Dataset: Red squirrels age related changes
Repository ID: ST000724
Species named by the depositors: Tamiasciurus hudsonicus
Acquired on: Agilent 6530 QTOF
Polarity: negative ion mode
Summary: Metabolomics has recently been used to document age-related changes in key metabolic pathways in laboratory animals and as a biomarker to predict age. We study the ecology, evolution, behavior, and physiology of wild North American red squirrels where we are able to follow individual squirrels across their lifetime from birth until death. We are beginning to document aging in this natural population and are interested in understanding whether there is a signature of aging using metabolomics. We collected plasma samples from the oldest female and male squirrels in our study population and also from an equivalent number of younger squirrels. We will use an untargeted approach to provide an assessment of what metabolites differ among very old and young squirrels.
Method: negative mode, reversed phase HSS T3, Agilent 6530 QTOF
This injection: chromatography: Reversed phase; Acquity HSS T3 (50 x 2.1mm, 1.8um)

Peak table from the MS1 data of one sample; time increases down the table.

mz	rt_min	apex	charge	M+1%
279.163	22.08	2.1e3	-	-
459.306	22.08	1.5e3	-	-
483.367	22.09	5.5e3	1	29
407.283	22.09	2.8e3	1	33
132.937	22.09	2.0e3	-	-
136.893	22.09	1.8e3	-	-
102.947	22.09	1.7e3	-	-
497.338	22.09	1.6e3	-	-
351.253	22.10	4.6e3	1	21
335.219	22.10	3.5e3	-	-
405.265	22.10	2.7e3	1	31
361.238	22.10	2.3e3	-	-
387.252	22.10	2.2e3	-	-
409.289	22.10	2.1e3	-	-
523.357	22.10	1.9e3	-	-
467.336	22.10	1.8e3	1	29
248.961	22.10	1.7e3	-	-
347.254	22.10	1.7e3	-	-
385.239	22.11	2.2e3	-	-
310.239	22.11	1.8e3	-	-
344.084	22.11	1.6e3	-	-
357.208	22.11	9.5e3	1	24
622.292	22.11	6.2e3	1	35
700.306	22.11	5.5e3	1	30
269.212	22.11	3.7e3	-	-
882.586	22.11	3.5e3	1	58
354.115	22.11	3.0e3	-	-
694.289	22.11	2.3e3	1	45
690.278	22.11	2.2e3	-	-
816.560	22.11	1.9e3	-	-
712.263	22.11	1.7e3	-	-
636.262	22.12	7.4e3	1	37
650.277	22.12	7.3e3	1	48
744.519	22.12	2.8e3	1	61
864.572	22.12	2.0e3	-	-
373.118	22.12	1.8e3	-	-
504.311	22.13	7.5e3	-	-
637.263	22.13	2.9e3	1	38
818.591	22.14	4.1e3	1	54
386.198	22.15	4.7e3	-	-
341.215	22.15	2.6e3	-	-
602.303	22.16	3.4e3	1	30
528.310	22.16	2.5e3	-	-
674.277	22.16	2.2e3	1	46
544.269	22.16	4.7e3	-	-
977.570	22.16	2.2e3	1	62
249.186	22.17	9.5e3	1	20
323.259	22.17	5.3e3	1	23
439.341	22.18	4.5e3	1	30
568.270	22.18	3.9e3	1	35
842.592	22.18	2.3e3	1	52
858.583	22.18	1.5e3	1	58
480.315	22.19	7.1e3	-	-
269.212	22.19	2.1e3	-	-
790.558	22.19	1.8e3	-	-
806.506	22.19	1.6e3	1	58
534.302	22.19	1.5e3	-	-
134.865	22.19	1.5e3	-	-
225.186	22.20	1.0e4	1	19
626.278	22.20	7.1e3	1	43
794.593	22.20	5.9e3	1	53
614.342	22.20	5.0e3	1	43
598.291	22.20	4.6e3	-	-
361.237	22.20	1.7e3	-	-
688.265	22.20	1.4e3	-	-
365.268	22.21	6.5e3	1	40
676.305	22.21	4.4e3	1	49
947.611	22.21	3.8e3	1	58
379.269	22.21	2.4e3	-	-
670.287	22.21	2.0e3	1	42
600.290	22.21	1.9e3	-	-
129.936	22.21	1.8e3	-	-
666.279	22.21	1.6e3	-	-
339.254	22.21	8.5e3	1	22
371.229	22.21	7.2e3	-	-
526.296	22.21	5.4e3	-	-
248.961	22.21	2.0e3	-	-
337.227	22.21	1.9e3	-	-
367.246	22.22	7.1e3	1	28
335.238	22.22	5.1e3	-	-
375.254	22.22	3.5e3	1	30
415.249	22.22	1.8e3	-	-
437.327	22.23	6.4e3	1	36
257.212	22.23	3.9e3	1	19
387.254	22.23	3.3e3	-	-
633.330	22.23	1.7e3	-	-
163.897	22.23	1.6e3	-	-
522.330	22.23	1.5e3	-	-
580.316	22.24	7.3e3	1	33
144.923	22.24	7.1e3	1	17
658.334	22.24	3.4e3	1	32
185.118	22.24	3.3e3	-	-
174.956	22.24	3.1e3	-	-
529.344	22.24	1.7e3	-	-
119.908	22.24	1.6e3	-	-
349.246	22.24	1.5e3	-	-
101.934	22.25	3.2e3	-	-
327.253	22.25	2.9e3	-	-
128.950	22.25	1.9e3	-	-
385.259	22.26	7.1e3	-	-
479.336	22.26	5.3e3	-	-
351.254	22.26	4.9e3	1	27
502.295	22.26	4.1e3	-	-
381.260	22.26	4.0e3	-	-
503.330	22.26	3.0e3	-	-
459.314	22.26	2.1e3	-	-
497.342	22.26	2.0e3	-	-
363.253	22.26	1.1e4	-	-
481.351	22.26	7.9e3	-	-
333.221	22.26	7.8e3	1	22
435.313	22.26	7.1e3	1	28
397.173	22.26	3.9e3	1	38
416.144	22.26	2.6e3	-	-
462.329	22.26	2.5e3	-	-
426.171	22.27	3.2e3	-	-
958.671	22.27	2.9e3	1	50
343.251	22.27	2.8e3	1	28
505.349	22.27	2.5e3	-	-
604.317	22.27	2.5e3	-	-
858.584	22.27	2.3e3	1	72
816.570	22.27	2.2e3	-	-
617.470	22.27	1.9e3	-	-
974.668	22.27	1.8e3	1	79
956.657	22.27	1.6e3	1	55
259.192	22.27	1.6e3	-	-
629.517	22.28	4.4e3	-	-
643.531	22.28	2.6e3	1	47
445.177	22.28	2.5e3	-	-
697.420	22.28	2.0e3	-	-
626.277	22.29	7.9e3	1	47
480.311	22.30	1.1e4	-	-
544.334	22.31	1.9e3	-	-
225.185	22.31	2.6e3	-	-
271.227	22.32	7.8e3	1	19
295.227	22.34	4.6e3	1	23
520.268	22.34	2.9e3	-	-
557.324	22.34	2.4e3	-	-
770.533	22.34	1.8e3	1	43
421.297	22.34	1.5e3	-	-
997.627	22.35	3.6e3	-	-
973.628	22.35	3.3e3	-	-
670.290	22.35	2.2e3	1	41
610.322	22.35	2.1e3	-	-
566.556	22.35	1.5e3	-	-
806.501	22.36	5.3e3	1	52
342.265	22.36	4.4e3	-	-
976.682	22.36	2.8e3	1	62
958.673	22.36	2.5e3	-	-
134.865	22.36	2.0e3	-	-
504.319	22.36	1.5e3	-	-
956.656	22.36	1.5e3	1	65
676.303	22.36	6.1e3	1	32
658.334	22.36	5.5e3	1	34
598.292	22.36	4.8e3	-	-
960.685	22.36	2.7e3	1	52
884.600	22.36	2.1e3	-	-
600.293	22.36	2.0e3	1	32
974.648	22.36	1.8e3	1	59
744.295	22.36	1.6e3	1	52
405.269	22.36	1.5e3	-	-
407.281	22.37	5.2e3	1	28
460.288	22.37	3.6e3	-	-
371.277	22.37	2.7e3	-	-
549.373	22.37	2.5e3	-	-
345.248	22.37	2.3e3	-	-
459.310	22.37	2.2e3	-	-
666.278	22.37	1.7e3	-	-
648.310	22.37	1.5e3	-	-
457.350	22.38	6.7e3	1	33
144.923	22.38	6.5e3	1	19
363.249	22.38	3.8e3	1	27
551.388	22.38	3.4e3	-	-
604.318	22.38	3.2e3	1	50
549.378	22.38	2.5e3	-	-
174.955	22.38	2.3e3	-	-
387.254	22.38	2.1e3	-	-
477.325	22.38	2.0e3	-	-
863.563	22.38	1.8e3	-	-
858.580	22.38	1.7e3	1	57
389.269	22.39	9.5e3	1	31
367.248	22.39	7.7e3	-	-
466.360	22.39	7.6e3	-	-
381.260	22.39	6.2e3	1	32
505.353	22.39	5.4e3	-	-
451.332	22.39	2.2e3	-	-
248.961	22.39	2.0e3	-	-
379.158	22.39	1.9e3	-	-
320.266	22.39	1.5e3	-	-
433.296	22.39	1.5e3	-	-
550.356	22.40	5.0e3	-	-
321.243	22.40	4.5e3	1	22
353.265	22.40	3.3e3	1	20
467.356	22.40	2.8e3	-	-
536.401	22.40	2.6e3	-	-
313.273	22.40	2.6e3	-	-
459.316	22.40	2.3e3	-	-
523.363	22.40	2.2e3	-	-
409.297	22.41	4.7e3	-	-
986.701	22.41	3.8e3	1	56
984.688	22.41	3.1e3	1	53
337.242	22.41	1.9e3	-	-
511.385	22.41	1.8e3	-	-
341.270	22.41	9.5e3	1	27
636.339	22.41	2.6e3	-	-
910.616	22.41	2.2e3	1	71
863.580	22.41	1.9e3	-	-
652.294	22.42	8.7e3	1	43
638.279	22.42	5.2e3	1	53
437.327	22.42	4.8e3	1	36
527.392	22.42	4.3e3	1	42
714.279	22.42	1.6e3	-	-
518.292	22.42	1.4e3	-	-
506.330	22.43	7.6e3	-	-
315.197	22.43	3.6e3	-	-
400.214	22.44	8.6e3	-	-
542.298	22.44	5.1e3	1	35
453.342	22.44	2.2e3	-	-
421.203	22.44	1.8e3	-	-
410.298	22.44	1.6e3	-	-
635.338	22.45	8.7e3	-	-
546.284	22.45	6.0e3	-	-
353.269	22.45	5.3e3	1	24
485.366	22.45	2.6e3	-	-
390.269	22.45	2.1e3	-	-
702.321	22.46	5.8e3	1	37
624.307	22.46	5.3e3	1	40
425.329	22.46	2.8e3	-	-
415.274	22.46	2.5e3	-	-
275.191	22.46	2.3e3	-	-
692.295	22.46	1.6e3	-	-
239.201	22.46	1.5e3	-	-
363.253	22.46	1.4e3	-	-
832.516	22.46	6.3e3	1	57
447.311	22.46	5.8e3	1	31
818.587	22.46	2.3e3	-	-
333.224	22.46	1.8e3	-	-
770.310	22.46	1.5e3	-	-
423.310	22.46	1.5e3	-	-
792.573	22.47	8.2e3	1	50
307.203	22.47	3.8e3	-	-
603.499	22.47	3.8e3	1	47
912.631	22.47	3.7e3	1	49
299.256	22.47	2.4e3	-	-
988.706	22.47	1.9e3	1	68
543.460	22.47	1.8e3	-	-
493.355	22.47	1.6e3	-	-
987.686	22.47	1.5e3	-	-
354.151	22.48	9.9e3	1	32
594.357	22.48	1.7e3	-	-
748.549	22.49	9.6e3	1	51
750.561	22.49	4.5e3	-	-
596.324	22.49	3.1e3	1	54
375.133	22.49	2.9e3	-	-
610.289	22.49	2.8e3	1	40
277.150	22.49	2.6e3	-	-
816.538	22.49	2.5e3	1	61
344.280	22.49	2.0e3	-	-
551.383	22.49	2.0e3	-	-
325.181	22.49	1.6e3	-	-
573.492	22.50	9.1e3	1	45
706.539	22.50	8.6e3	1	47
346.102	22.50	8.5e3	1	26
582.357	22.50	8.5e3	1	57
559.475	22.50	8.3e3	-	-
538.410	22.50	7.1e3	-	-
449.326	22.50	5.8e3	1	37
285.161	22.50	4.8e3	-	-
400.157	22.50	4.4e3	-	-
363.177	22.50	4.3e3	-	-
739.538	22.50	4.2e3	1	47
957.634	22.50	3.9e3	1	70
790.509	22.50	3.8e3	1	41
764.554	22.50	3.2e3	1	59
774.529	22.50	2.5e3	1	56
357.156	22.50	2.5e3	-	-
798.559	22.50	2.0e3	-	-
962.695	22.50	1.9e3	-	-
414.138	22.50	1.9e3	-	-
365.104	22.50	1.6e3	-	-
342.151	22.50	1.5e3	-	-
580.377	22.50	1.5e3	-	-
915.621	22.51	5.0e3	1	54
736.548	22.51	4.6e3	1	54
606.334	22.51	4.0e3	-	-
356.132	22.51	3.4e3	-	-
413.319	22.51	3.3e3	-	-
607.348	22.51	2.4e3	-	-
584.344	22.51	1.8e3	-	-
684.347	22.51	1.8e3	-	-
494.239	22.51	1.6e3	-	-
528.311	22.51	9.8e3	-	-
945.637	22.51	5.7e3	-	-
504.274	22.51	4.7e3	-	-
653.403	22.51	3.3e3	-	-
608.333	22.51	2.5e3	-	-
821.530	22.51	1.7e3	-	-
513.356	22.51	1.5e3	-	-
804.534	22.51	1.5e3	1	66
622.336	22.52	6.6e3	1	37
546.319	22.52	6.6e3	1	38
626.286	22.52	2.6e3	-	-
447.308	22.52	2.2e3	-	-
900.628	22.52	2.1e3	1	64
403.285	22.52	2.0e3	-	-
382.263	22.52	1.8e3	-	-
414.263	22.53	1.5e3	-	-
810.566	22.54	4.1e3	1	49
786.563	22.54	3.8e3	1	47
612.307	22.54	3.4e3	-	-
453.353	22.54	2.9e3	-	-
917.627	22.54	2.1e3	-	-
691.401	22.54	1.8e3	-	-
134.864	22.54	1.7e3	-	-
822.560	22.54	1.7e3	-	-
686.371	22.54	1.7e3	-	-
870.617	22.54	1.6e3	-	-
888.572	22.54	1.4e3	-	-
782.572	22.55	9.8e3	1	55
937.525	22.55	8.3e3	-	-
601.423	22.55	8.1e3	1	44
662.363	22.55	7.4e3	1	64
401.144	22.55	6.6e3	1	36
633.490	22.55	4.8e3	1	51
359.177	22.55	3.9e3	-	-
872.634	22.55	3.3e3	-	-
420.118	22.55	3.2e3	-	-
947.473	22.55	2.9e3	-	-
598.286	22.55	2.1e3	-	-
916.595	22.55	1.9e3	-	-
626.440	22.55	1.7e3	-	-
997.679	22.55	1.5e3	-	-
361.179	22.55	1.5e3	-	-
396.117	22.56	1.1e4	1	32
577.424	22.56	1.1e4	1	49
594.347	22.56	7.8e3	1	30
623.507	22.56	7.5e3	1	56
131.944	22.56	5.8e3	-	-
582.335	22.56	5.1e3	1	38
824.580	22.56	4.7e3	1	57
889.588	22.56	4.2e3	1	63
792.524	22.56	4.1e3	1	53
315.192	22.56	4.1e3	-	-
826.561	22.56	3.9e3	-	-
645.413	22.56	3.6e3	1	41
584.324	22.56	3.5e3	1	31
657.368	22.56	3.3e3	1	45
706.402	22.56	3.0e3	1	72
660.361	22.56	2.9e3	1	48
892.582	22.56	2.4e3	-	-
464.157	22.56	1.9e3	-	-
136.891	22.56	1.9e3	-	-
693.411	22.56	1.7e3	-	-
850.567	22.56	1.7e3	-	-
325.269	22.56	1.5e3	-	-
871.612	22.56	1.5e3	-	-
609.489	22.56	1.1e4	1	45
335.177	22.56	5.6e3	1	18
134.893	22.56	4.5e3	-	-
413.193	22.56	4.5e3	-	-
450.172	22.56	4.4e3	1	40
459.309	22.56	4.2e3	1	33
504.316	22.56	2.5e3	-	-
998.724	22.56	2.4e3	-	-
128.949	22.56	2.3e3	-	-
353.201	22.56	2.2e3	-	-
946.699	22.56	1.9e3	-	-
692.413	22.56	1.9e3	-	-
403.157	22.56	1.9e3	-	-
392.167	22.56	1.7e3	-	-
647.341	22.56	1.6e3	-	-
696.371	22.56	1.4e3	-	-
539.381	22.57	4.6e3	-	-
425.149	22.57	3.0e3	-	-
299.259	22.57	2.5e3	-	-
406.147	22.57	2.5e3	-	-
407.171	22.57	2.4e3	-	-
858.538	22.57	1.6e3	1	54
481.182	22.57	1.5e3	-	-
487.341	22.58	7.0e3	-	-
327.257	22.58	6.4e3	1	23
355.285	22.58	2.3e3	-	-
542.315	22.58	2.1e3	-	-
552.378	22.58	1.6e3	-	-
501.331	22.58	1.5e3	-	-
800.580	22.59	7.2e3	1	55
703.298	22.59	5.4e3	-	-
988.716	22.59	2.9e3	-	-
705.313	22.59	2.4e3	-	-
532.349	22.59	1.5e3	-	-
834.533	22.60	6.9e3	1	54
985.665	22.60	5.4e3	-	-
713.325	22.60	4.7e3	1	44
986.684	22.60	4.0e3	1	40
508.360	22.60	3.3e3	-	-
640.297	22.60	3.2e3	-	-
990.727	22.60	1.7e3	-	-
960.688	22.60	1.5e3	-	-
297.243	22.61	6.5e3	1	18
654.310	22.61	5.4e3	-	-
626.325	22.61	4.2e3	-	-
